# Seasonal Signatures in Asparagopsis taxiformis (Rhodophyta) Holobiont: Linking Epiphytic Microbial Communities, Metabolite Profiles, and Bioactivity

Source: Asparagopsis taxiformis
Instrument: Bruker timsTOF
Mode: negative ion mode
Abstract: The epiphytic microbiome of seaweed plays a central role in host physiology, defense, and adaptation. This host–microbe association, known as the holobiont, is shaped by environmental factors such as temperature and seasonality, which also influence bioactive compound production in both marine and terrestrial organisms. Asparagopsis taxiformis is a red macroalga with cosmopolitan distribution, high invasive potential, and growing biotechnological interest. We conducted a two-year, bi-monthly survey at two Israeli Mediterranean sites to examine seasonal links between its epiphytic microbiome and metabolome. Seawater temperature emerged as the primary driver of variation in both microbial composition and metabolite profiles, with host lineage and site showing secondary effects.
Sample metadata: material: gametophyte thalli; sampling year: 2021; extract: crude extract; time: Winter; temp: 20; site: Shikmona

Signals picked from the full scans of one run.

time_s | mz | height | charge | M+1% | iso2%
669 | 761.5740 | 4.0e3 | 1 | 64 | 45
669 | 139.0212 | 4.0e3 | - | - | -
669 | 759.6168 | 2.9e3 | - | - | -
669 | 582.3585 | 2.1e3 | - | - | -
669 | 913.4921 | 1.7e3 | - | - | -
670 | 359.0150 | 4.3e3 | - | - | -
670 | 239.0941 | 2.4e3 | - | - | -
670 | 689.2254 | 1.2e3 | - | - | -
672 | 537.3509 | 1.2e3 | - | - | -
673 | 921.5780 | 1.8e3 | - | - | -
673 | 327.2726 | 1.3e3 | - | - | -
674 | 481.3310 | 2.1e3 | - | - | -
676 | 476.2757 | 4.0e3 | - | - | -
676 | 496.2819 | 3.7e3 | - | - | -
676 | 556.3007 | 2.4e3 | - | - | -
676 | 519.3257 | 2.0e3 | - | - | -
676 | 827.5057 | 1.4e3 | - | - | -
676 | 750.4534 | 1.4e3 | - | - | -
676 | 666.3030 | 1.2e3 | - | - | -
678 | 405.0363 | 2.2e3 | - | - | -
678 | 305.0032 | 1.7e3 | - | - | -
678 | 837.5361 | 1.6e3 | - | - | -
678 | 137.8919 | 1.5e3 | - | - | -
678 | 880.4661 | 1.4e3 | - | - | -
679 | 851.5517 | 2.0e3 | - | - | -
679 | 878.4684 | 1.6e3 | - | - | -
680 | 708.2542 | 2.7e3 | - | - | -
680 | 916.6008 | 1.2e3 | - | - | -
681 | 316.2494 | 2.5e3 | - | - | -
682 | 607.4580 | 1.9e3 | - | - | -
682 | 234.9207 | 1.2e3 | - | - | -
683 | 226.8310 | 2.1e3 | - | - | -
683 | 807.5249 | 1.7e3 | - | - | -
684 | 497.3399 | 2.2e3 | - | - | -
685 | 220.1468 | 2.1e3 | - | - | -
685 | 221.1542 | 1.6e3 | - | - | -
685 | 674.2869 | 1.5e3 | - | - | -
686 | 566.4788 | 2.7e3 | - | - | -
686 | 604.4947 | 2.5e3 | - | - | -
686 | 640.4714 | 1.9e3 | - | - | -
686 | 732.2944 | 1.8e3 | - | - | -
686 | 595.3830 | 1.7e3 | - | - | -
688 | 328.2857 | 4.1e3 | - | - | -
688 | 461.3633 | 3.5e3 | - | - | -
688 | 605.4785 | 2.9e3 | - | - | -
688 | 734.3085 | 2.1e3 | - | - | -
690 | 937.5875 | 3.9e3 | 1 | 62 | -
690 | 316.8893 | 2.2e3 | - | - | -
692 | 376.8562 | 3.2e3 | - | - | -
693 | 237.9159 | 3.3e3 | - | - | -
693 | 234.9206 | 2.0e3 | - | - | -
693 | 606.4819 | 1.4e3 | - | - | -
693 | 374.8607 | 1.3e3 | - | - | -
694 | 378.8518 | 3.4e3 | - | - | -
694 | 668.3178 | 1.3e3 | - | - | -
695 | 239.9116 | 2.7e3 | - | - | -
697 | 380.8480 | 1.8e3 | - | - | -
697 | 634.2965 | 1.7e3 | - | - | -
697 | 332.2869 | 1.4e3 | - | - | -
698 | 691.2863 | 2.5e3 | - | - | -
698 | 156.9433 | 2.2e3 | - | - | -
698 | 163.0960 | 2.0e3 | - | - | -
700 | 176.9495 | 3.6e3 | - | - | -
700 | 284.2600 | 3.0e3 | - | - | -
700 | 413.2533 | 1.3e3 | - | - | -
701 | 201.8928 | 4.4e3 | - | - | -
701 | 300.8749 | 4.3e3 | - | - | -
701 | 119.9244 | 4.2e3 | - | - | -
701 | 360.8391 | 2.9e3 | - | - | -
701 | 411.2569 | 2.8e3 | - | - | -
701 | 123.9690 | 2.4e3 | - | - | -
701 | 174.9541 | 2.2e3 | - | - | -
701 | 442.8103 | 2.2e3 | - | - | -
701 | 440.8140 | 2.0e3 | - | - | -
701 | 124.9663 | 1.8e3 | - | - | -
703 | 202.8907 | 1.8e3 | - | - | -
703 | 305.0315 | 1.8e3 | - | - | -
703 | 420.8069 | 1.6e3 | - | - | -
703 | 302.8710 | 1.5e3 | - | - | -
704 | 466.8043 | 3.5e3 | - | - | -
704 | 511.1817 | 3.3e3 | - | - | -
704 | 242.9035 | 2.8e3 | - | - | -
704 | 438.8175 | 2.2e3 | - | - | -
704 | 280.8672 | 1.7e3 | - | - | -
704 | 500.7791 | 1.7e3 | - | - | -
705 | 416.8145 | 4.6e3 | 1 | 36 | 89
705 | 420.9715 | 2.3e3 | - | - | -
705 | 279.8711 | 1.9e3 | - | - | -
705 | 303.0359 | 1.5e3 | - | - | -
706 | 137.8920 | 3.6e3 | - | - | -
706 | 216.8539 | 3.6e3 | - | - | -
706 | 436.8211 | 3.1e3 | - | - | -
706 | 160.9346 | 2.4e3 | - | - | -
706 | 180.8419 | 1.6e3 | - | - | -
706 | 179.9443 | 1.4e3 | - | - | -
706 | 358.8443 | 1.4e3 | - | - | -
708 | 356.8486 | 2.9e3 | - | - | -
708 | 178.8444 | 2.2e3 | - | - | -
708 | 174.8873 | 2.1e3 | - | - | -
708 | 256.8468 | 1.7e3 | - | - | -
710 | 196.8693 | 2.0e3 | - | - | -
711 | 354.8540 | 3.6e3 | - | - | -
711 | 188.9053 | 2.3e3 | - | - | -
711 | 199.8975 | 1.6e3 | - | - | -
713 | 180.9267 | 2.1e3 | - | - | -
714 | 274.8799 | 4.1e3 | - | - | -
715 | 116.9725 | 1.9e3 | - | - | -
717 | 288.8881 | 1.3e3 | - | - | -
717 | 304.8579 | 1.2e3 | - | - | -
718 | 246.8984 | 3.9e3 | - | - | -
718 | 429.2134 | 2.0e3 | - | - | -
719 | 473.1784 | 1.4e3 | - | - | -
720 | 286.8907 | 3.6e3 | - | - | -
720 | 392.8549 | 2.7e3 | - | - | -
720 | 475.1797 | 2.0e3 | - | - | -
720 | 248.8956 | 1.5e3 | - | - | -
721 | 237.8713 | 3.7e3 | - | - | -
721 | 238.8700 | 3.7e3 | - | - | -
721 | 239.8712 | 2.5e3 | - | - | -
721 | 236.8704 | 2.2e3 | - | - | -
721 | 408.7991 | 1.4e3 | - | - | -
721 | 339.0022 | 1.4e3 | - | - | -
722 | 234.8723 | 3.8e3 | - | - | -
722 | 242.8729 | 2.5e3 | - | - | -
722 | 118.9516 | 2.1e3 | - | - | -
722 | 340.7986 | 1.6e3 | - | - | -
722 | 394.8519 | 1.4e3 | - | - | -
722 | 260.8505 | 1.2e3 | - | - | -
723 | 156.8948 | 2.0e3 | - | - | -
723 | 458.8268 | 2.0e3 | - | - | -
723 | 161.8941 | 1.2e3 | - | - | -
726 | 162.8934 | 3.0e3 | - | - | -
726 | 160.8927 | 2.3e3 | - | - | -
726 | 164.8957 | 1.5e3 | - | - | -
726 | 508.0557 | 1.5e3 | - | - | -
726 | 182.9886 | 1.4e3 | - | - | -
728 | 310.8776 | 2.4e3 | - | - | -
728 | 159.8937 | 2.0e3 | - | - | -
729 | 350.8394 | 4.3e3 | - | - | -
729 | 362.8904 | 1.3e3 | - | - | -
730 | 824.7245 | 1.9e3 | - | - | -
731 | 162.9601 | 3.7e3 | - | - | -
731 | 140.9782 | 3.4e3 | - | - | -
731 | 347.8870 | 3.4e3 | - | - | -
731 | 496.7959 | 2.2e3 | - | - | -
731 | 401.8711 | 1.6e3 | - | - | -
731 | 718.7603 | 1.5e3 | - | - | -
731 | 498.8189 | 1.5e3 | - | - | -
731 | 482.8712 | 1.3e3 | - | - | -
731 | 668.7321 | 1.2e3 | - | - | -
733 | 428.8604 | 1.5e3 | - | - | -
733 | 395.8505 | 1.4e3 | - | - | -
734 | 456.8036 | 4.2e3 | - | - | -
734 | 367.8827 | 2.8e3 | - | - | -
734 | 434.8546 | 1.9e3 | - | - | -
734 | 220.9142 | 1.7e3 | - | - | -
734 | 580.8125 | 1.5e3 | - | - | -
734 | 540.8201 | 1.5e3 | - | - | -
734 | 474.8479 | 1.2e3 | - | - | -
735 | 246.9425 | 1.9e3 | - | - | -
735 | 384.8762 | 1.4e3 | - | - | -
735 | 184.9680 | 1.3e3 | - | - | -
736 | 390.8313 | 4.4e3 | - | - | -
736 | 612.7969 | 4.4e3 | - | - | -
736 | 546.8249 | 3.5e3 | - | - | -
736 | 375.8543 | 2.6e3 | - | - | -
736 | 416.8992 | 2.1e3 | - | - | -
736 | 428.8364 | 1.6e3 | - | - | -
736 | 423.8183 | 1.6e3 | - | - | -
736 | 640.7817 | 1.3e3 | - | - | -
737 | 416.8416 | 2.9e3 | - | - | -
737 | 456.8340 | 2.1e3 | - | - | -
737 | 562.7990 | 1.4e3 | - | - | -
738 | 350.8698 | 2.8e3 | - | - | -
738 | 417.8615 | 1.3e3 | - | - | -
739 | 376.9067 | 2.5e3 | - | - | -
739 | 403.8214 | 1.4e3 | - | - | -
740 | 562.7680 | 1.8e3 | - | - | -
740 | 368.8488 | 1.7e3 | - | - | -
740 | 564.7916 | 1.2e3 | - | - | -
741 | 141.0169 | 4.6e3 | - | - | -
741 | 204.9705 | 1.5e3 | - | - | -
742 | 166.9575 | 1.7e3 | - | - | -
743 | 192.9114 | 2.7e3 | - | - | -
744 | 270.9426 | 1.9e3 | - | - | -
744 | 216.8540 | 1.2e3 | - | - | -
745 | 134.9731 | 1.2e3 | - | - | -
748 | 436.8434 | 1.9e3 | - | - | -
748 | 310.9349 | 1.9e3 | - | - | -
749 | 224.9160 | 2.0e3 | - | - | -
749 | 244.9059 | 2.0e3 | - | - | -
749 | 476.8371 | 1.2e3 | - | - | -
750 | 562.7677 | 1.1e3 | - | - | -
755 | 264.9084 | 2.5e3 | - | - | -
755 | 204.9709 | 1.6e3 | - | - | -
758 | 370.8726 | 2.2e3 | - | - | -
762 | 304.9007 | 1.3e3 | - | - | -
774 | 158.9421 | 1.3e3 | - | - | -
775 | 350.8698 | 1.3e3 | - | - | -
784 | 255.2330 | 1.6e3 | - | - | -
